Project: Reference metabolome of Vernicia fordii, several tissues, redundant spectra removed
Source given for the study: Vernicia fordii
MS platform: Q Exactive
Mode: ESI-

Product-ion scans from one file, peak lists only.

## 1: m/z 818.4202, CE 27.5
strong (>30%): 61.987

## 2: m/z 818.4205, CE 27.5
strong (>30%): 61.987

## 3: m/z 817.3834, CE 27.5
strong (>30%): 59.013 61.987 141.016
medium (5-30%): 277.218 397.136
weak (<5%): 71.013 101.023 359.222 415.146 437.129 697.342

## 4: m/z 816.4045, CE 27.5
strong (>30%): 61.987

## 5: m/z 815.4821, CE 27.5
strong (>30%): 209.118 277.218
medium (5-30%): 210.122 227.129 253.093 278.221
weak (<5%): 59.013 71.013 78.958 83.049 101.023 163.113 235.083 445.208

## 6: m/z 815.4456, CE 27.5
strong (>30%): 209.118
medium (5-30%): 59.013 61.987 80.964 83.049 101.024 197.118 211.134 227.129 235.082 253.093 291.198 309.208
weak (<5%): 210.122

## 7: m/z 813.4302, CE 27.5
strong (>30%): 209.118
medium (5-30%): 59.013 61.987 83.049 163.112 207.103 210.122 227.129 253.093 289.182 307.192 309.208
weak (<5%): 109.065 185.119

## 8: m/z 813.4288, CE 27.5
strong (>30%): 88.987
medium (5-30%): 60.992 89.023
weak (<5%): 87.008 88.003 209.118

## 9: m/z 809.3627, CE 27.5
strong (>30%): 125.024 169.014 809.363
medium (5-30%): 107.013 123.008 151.003 168.006 639.337 657.349
weak (<5%): 61.987 96.959 139.003 140.011 209.118

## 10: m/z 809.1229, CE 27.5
strong (>30%): 125.024 169.014 465.068 809.123
medium (5-30%): 107.013 123.008 221.046 297.976 313.000 313.057 314.007 328.023 329.031 657.112

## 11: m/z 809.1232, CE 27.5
strong (>30%): 125.024 169.014 465.068
medium (5-30%): 107.013 123.008 151.003 313.057 466.072
weak (<5%): 71.013 139.003 168.006 193.014 211.025 297.062

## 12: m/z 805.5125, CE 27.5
strong (>30%): 293.213
medium (5-30%): 195.139 223.134 253.093 275.202 294.216
weak (<5%): 59.013 71.013 89.023 101.023

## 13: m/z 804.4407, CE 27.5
strong (>30%): 61.987

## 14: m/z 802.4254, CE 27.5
strong (>30%): 61.987

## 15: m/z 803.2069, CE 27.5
strong (>30%): 123.008 125.024 169.014 803.205
medium (5-30%): 95.013 107.013 139.003 140.011 166.998 168.006 481.172 499.184 633.184 651.195

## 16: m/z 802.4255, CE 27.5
strong (>30%): 61.987

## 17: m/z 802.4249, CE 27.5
strong (>30%): 61.987

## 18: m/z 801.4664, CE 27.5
strong (>30%): 61.987 201.113 209.118 277.218
medium (5-30%): 227.129 235.082 253.093 278.221
weak (<5%): 59.013 83.049 113.023 210.122 437.204 513.308

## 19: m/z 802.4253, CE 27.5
strong (>30%): 61.987

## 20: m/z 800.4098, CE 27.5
strong (>30%): 61.987

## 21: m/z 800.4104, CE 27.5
strong (>30%): 61.987

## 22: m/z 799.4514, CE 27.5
strong (>30%): 209.118 293.213
medium (5-30%): 61.987 125.024 195.139 210.122 211.134 227.129 253.093 275.203 294.215
weak (<5%): 59.013 169.014 223.133

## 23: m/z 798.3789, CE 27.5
strong (>30%): 61.987

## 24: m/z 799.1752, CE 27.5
strong (>30%): 301.000 799.175
medium (5-30%): 229.015 257.010 275.020 302.003
weak (<5%): 123.008 125.024 201.019 203.035 245.010 248.033 249.041 299.992

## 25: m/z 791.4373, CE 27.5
strong (>30%): 209.118 277.217 791.432
medium (5-30%): 61.987 78.958 80.964 116.928 147.950 200.986 227.129 253.093 278.222 492.406 648.828

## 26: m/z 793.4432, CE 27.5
strong (>30%): 80.964 793.443
medium (5-30%): 79.956 94.980 148.991 152.986 164.986 225.007
weak (<5%): 71.013 78.985 122.975 125.023 134.975 206.996

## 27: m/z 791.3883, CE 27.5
strong (>30%): 125.024 137.024 271.062 289.073 357.266 519.319
medium (5-30%): 109.029 145.029 149.024 203.071 245.082 451.125 520.321 629.335

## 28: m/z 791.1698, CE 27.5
strong (>30%): 125.024 169.014 313.057 477.105
medium (5-30%): 107.013 119.049 123.008 151.003 163.040 211.025 271.046 478.109 791.169
weak (<5%): 71.013

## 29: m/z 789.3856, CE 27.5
strong (>30%): 96.959 209.118 289.182 307.192 789.386
medium (5-30%): 59.013 61.987 71.013 78.958 88.987 125.024 227.130 253.093 309.208

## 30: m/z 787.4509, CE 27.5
strong (>30%): 209.118 341.234
medium (5-30%): 61.987 96.959 97.065 171.102 193.123 210.122 225.150 227.129 235.083 253.093 342.238
weak (<5%): 83.049

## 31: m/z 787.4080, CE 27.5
strong (>30%): 59.013 147.117 295.244
medium (5-30%): 109.029 159.117 233.118 295.135 313.145 321.223 325.145 339.233 343.156 361.166 383.224

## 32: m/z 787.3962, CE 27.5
strong (>30%): 61.987 80.964 787.396
medium (5-30%): 71.013 78.985 79.956 94.980 134.975 148.991 152.985 164.986 225.007
weak (<5%): 122.975 206.996

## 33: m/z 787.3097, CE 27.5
strong (>30%): 96.959
medium (5-30%): 78.958
weak (<5%): 61.987 79.956

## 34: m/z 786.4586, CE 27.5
strong (>30%): 277.218 712.421
medium (5-30%): 59.013 61.987 78.958 168.042 209.118 227.129 278.221 713.424 726.435
weak (<5%): 70.091 125.024 241.144

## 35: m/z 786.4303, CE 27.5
strong (>30%): 61.987

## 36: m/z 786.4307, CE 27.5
strong (>30%): 61.987

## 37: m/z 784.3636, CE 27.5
strong (>30%): 61.987

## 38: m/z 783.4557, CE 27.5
strong (>30%): 209.118 277.218
medium (5-30%): 59.013 61.987 80.964 225.007 227.129 235.083 253.093 278.221
weak (<5%): 71.013 94.980 164.986 210.122

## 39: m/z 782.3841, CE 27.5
strong (>30%): 61.987

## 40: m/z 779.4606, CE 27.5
strong (>30%): 223.134 277.218
medium (5-30%): 59.013 195.139 205.123 224.138 253.093 459.225
weak (<5%): 61.987 71.013 101.024 179.144 278.221 719.443

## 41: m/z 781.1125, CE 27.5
strong (>30%): 125.024 169.014 301.000 463.053
medium (5-30%): 137.024 163.003 165.019 190.998 193.014 275.020 299.992 302.002 381.048 551.069

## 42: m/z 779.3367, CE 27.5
strong (>30%): 88.987
medium (5-30%): 60.992

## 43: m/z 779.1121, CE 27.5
strong (>30%): 301.000 779.112
medium (5-30%): 229.014 249.041 257.009 275.020 302.003
weak (<5%): 125.024 201.019 203.035 231.030 245.009 248.033 299.992

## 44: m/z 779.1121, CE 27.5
strong (>30%): 287.020 315.015
medium (5-30%): 259.025 316.020 463.090
weak (<5%): 125.024 151.003 187.040 203.035 215.035 231.030 243.030 271.025 288.024

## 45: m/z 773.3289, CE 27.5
strong (>30%): 96.959
medium (5-30%): 78.958
weak (<5%): 79.956

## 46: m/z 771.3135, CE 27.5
strong (>30%): 96.959
medium (5-30%): 78.958
weak (<5%): 79.956

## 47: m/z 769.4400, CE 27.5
strong (>30%): 209.118 263.202
medium (5-30%): 59.013 227.129 235.083 253.093 264.206 277.219
weak (<5%): 71.013 83.049 101.023 163.112 197.118 210.122

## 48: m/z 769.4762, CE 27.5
strong (>30%): 213.149 277.218
medium (5-30%): 59.013 183.139 195.139 214.153 253.093 267.197 278.221 473.363
weak (<5%): 61.987 70.095 75.008 101.023

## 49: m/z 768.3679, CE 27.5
strong (>30%): 61.987

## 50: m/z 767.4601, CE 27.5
strong (>30%): 211.134 277.218
medium (5-30%): 59.013 183.139 212.137 253.093 447.225
weak (<5%): 71.013 80.964 278.221

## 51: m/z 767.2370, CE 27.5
strong (>30%): 125.024 137.024 271.062 289.072 495.167
medium (5-30%): 57.033 61.987 109.029 145.029 151.040 159.045 203.071 245.082 253.051

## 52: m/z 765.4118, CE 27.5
strong (>30%): 80.964 765.412
medium (5-30%): 71.013 78.985 79.956 94.980 134.975 148.991 152.986 164.986 225.008
weak (<5%): 106.980 122.975 509.170

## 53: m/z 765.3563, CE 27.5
strong (>30%): 88.987
medium (5-30%): 60.992 89.023
weak (<5%): 88.003

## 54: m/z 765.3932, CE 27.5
strong (>30%): 209.118
medium (5-30%): 210.122 227.129
weak (<5%): 59.013 61.987 83.049 88.987 96.959 125.024 163.112 165.128 169.014 253.093 445.208

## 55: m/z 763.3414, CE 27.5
strong (>30%): 88.987
medium (5-30%): 60.992
weak (<5%): 89.023 209.118

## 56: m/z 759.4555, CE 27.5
strong (>30%): 209.118 253.218
medium (5-30%): 227.129 235.083 253.094 254.221
weak (<5%): 59.013 69.934 71.013 83.049 101.023 210.121 489.308

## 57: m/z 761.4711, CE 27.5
strong (>30%): 209.118 255.233
medium (5-30%): 227.129 235.083 253.093 256.237
weak (<5%): 59.013 71.013 83.049 101.023 163.112 210.121

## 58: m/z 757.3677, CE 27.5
strong (>30%): 179.107 223.098
medium (5-30%): 59.013 71.013 85.028 113.024 125.024 135.117 161.097 221.118 224.101 265.109 325.130 385.151

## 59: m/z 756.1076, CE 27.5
strong (>30%): 125.024 169.014 617.080 756.108
medium (5-30%): 107.013 123.008 138.019 168.006 211.025 295.046 313.057 447.058 465.068 618.083

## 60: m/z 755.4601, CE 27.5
strong (>30%): 209.118 277.218
medium (5-30%): 210.122 227.129 253.093 278.221
weak (<5%): 59.013 71.013 83.049 89.023 163.112 165.128 235.082 445.209

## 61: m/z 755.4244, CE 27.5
strong (>30%): 61.987 209.118 291.197
medium (5-30%): 71.013 96.959 171.102 210.122 211.134 227.129 249.112 253.093 309.208
weak (<5%): 59.013 83.049

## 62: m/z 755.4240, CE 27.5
strong (>30%): 197.118 209.118 309.208
medium (5-30%): 111.081 210.122 211.134 227.129 253.093 291.197
weak (<5%): 59.013 83.049 101.023 163.112 310.211

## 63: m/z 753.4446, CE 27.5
strong (>30%): 197.118 277.218
medium (5-30%): 59.013 169.123 198.121 433.208
weak (<5%): 253.093 278.221

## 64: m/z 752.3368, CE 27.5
strong (>30%): 61.987

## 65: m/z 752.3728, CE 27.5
strong (>30%): 61.987

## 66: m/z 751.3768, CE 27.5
strong (>30%): 75.008
medium (5-30%): 397.136
weak (<5%): 72.992 277.218

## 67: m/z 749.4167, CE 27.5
strong (>30%): 80.964 749.417
medium (5-30%): 71.013 78.985 79.956 94.980 134.976 148.991 152.985 164.986 225.007
weak (<5%): 85.028 106.980 122.975

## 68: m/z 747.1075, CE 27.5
strong (>30%): 88.987 169.014 313.057 657.111
medium (5-30%): 60.992 125.024 297.976 298.984 313.001 314.007 328.023 329.031 343.047 658.115

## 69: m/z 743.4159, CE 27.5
strong (>30%): 78.958 152.996 211.134 277.218 281.249 422.399 672.245
medium (5-30%): 239.107 279.234 507.404

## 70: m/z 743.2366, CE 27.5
strong (>30%): 125.024 137.024 271.062 289.072 471.167
medium (5-30%): 57.033 109.029 145.029 155.107 159.045 161.060 199.097 203.071 253.051

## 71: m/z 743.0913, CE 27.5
strong (>30%): 301.000
medium (5-30%): 302.003
weak (<5%): 185.024 229.014 283.997 299.992

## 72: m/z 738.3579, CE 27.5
strong (>30%): 61.987
medium (5-30%): 209.118
weak (<5%): 293.213

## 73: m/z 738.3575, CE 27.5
strong (>30%): 61.987

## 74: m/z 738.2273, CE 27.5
strong (>30%): 125.024 169.014 675.231
medium (5-30%): 107.013 123.008 151.003 168.006 289.072 505.209 523.220 587.138 676.234
weak (<5%): 96.959 137.024

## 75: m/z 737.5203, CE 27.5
strong (>30%): 677.498
medium (5-30%): 59.013 83.049 225.161 451.330 678.502
weak (<5%): 81.033

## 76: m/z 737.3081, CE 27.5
strong (>30%): 80.964 737.307
medium (5-30%): 71.013 78.985 79.956 94.980 125.024 134.975 148.991 152.986 164.986 209.118 225.007
weak (<5%): 509.170

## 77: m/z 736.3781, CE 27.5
strong (>30%): 61.987

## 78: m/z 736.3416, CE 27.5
strong (>30%): 61.987
weak (<5%): 59.013 71.013 277.218 278.221 397.136 398.139

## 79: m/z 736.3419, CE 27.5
strong (>30%): 61.987

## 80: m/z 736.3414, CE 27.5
strong (>30%): 61.987

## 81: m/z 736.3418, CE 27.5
strong (>30%): 61.987

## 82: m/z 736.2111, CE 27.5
strong (>30%): 173.045 398.110
medium (5-30%): 93.034 119.049 123.008 125.024 151.003 163.040 169.014 313.057 337.094 399.113
weak (<5%): 71.013 191.056

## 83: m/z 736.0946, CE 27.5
strong (>30%): 125.024 169.014 700.117
medium (5-30%): 95.013 107.013 123.008 166.998 168.006 378.084 396.095 530.096 548.106 701.120
weak (<5%): 139.003

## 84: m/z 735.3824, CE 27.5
strong (>30%): 61.987 171.102 207.102 209.118 225.113 273.172
medium (5-30%): 71.013 163.113 197.118 201.113 211.134 227.129 239.129 253.094

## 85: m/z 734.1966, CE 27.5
strong (>30%): 61.987
weak (<5%): 88.987

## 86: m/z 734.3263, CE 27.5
strong (>30%): 61.987
weak (<5%): 209.118

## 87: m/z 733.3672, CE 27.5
strong (>30%): 211.134
medium (5-30%): 59.013 71.013 183.139 207.102 209.118 212.137 225.113 253.093 447.225
weak (<5%): 109.065 199.097 227.129 655.333

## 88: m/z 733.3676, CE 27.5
strong (>30%): 61.987 71.013 209.118 211.134
medium (5-30%): 59.013 75.008 88.987 125.024 171.102 199.134 207.102 225.114 227.129 289.073

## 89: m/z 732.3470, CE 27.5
strong (>30%): 61.987

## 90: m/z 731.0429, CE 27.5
strong (>30%): 96.959 301.000 633.075
medium (5-30%): 125.024 275.021 634.079
weak (<5%): 79.956 169.014 229.014 245.009 257.010 273.005 302.005

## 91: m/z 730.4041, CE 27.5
strong (>30%): 61.987
weak (<5%): 171.102
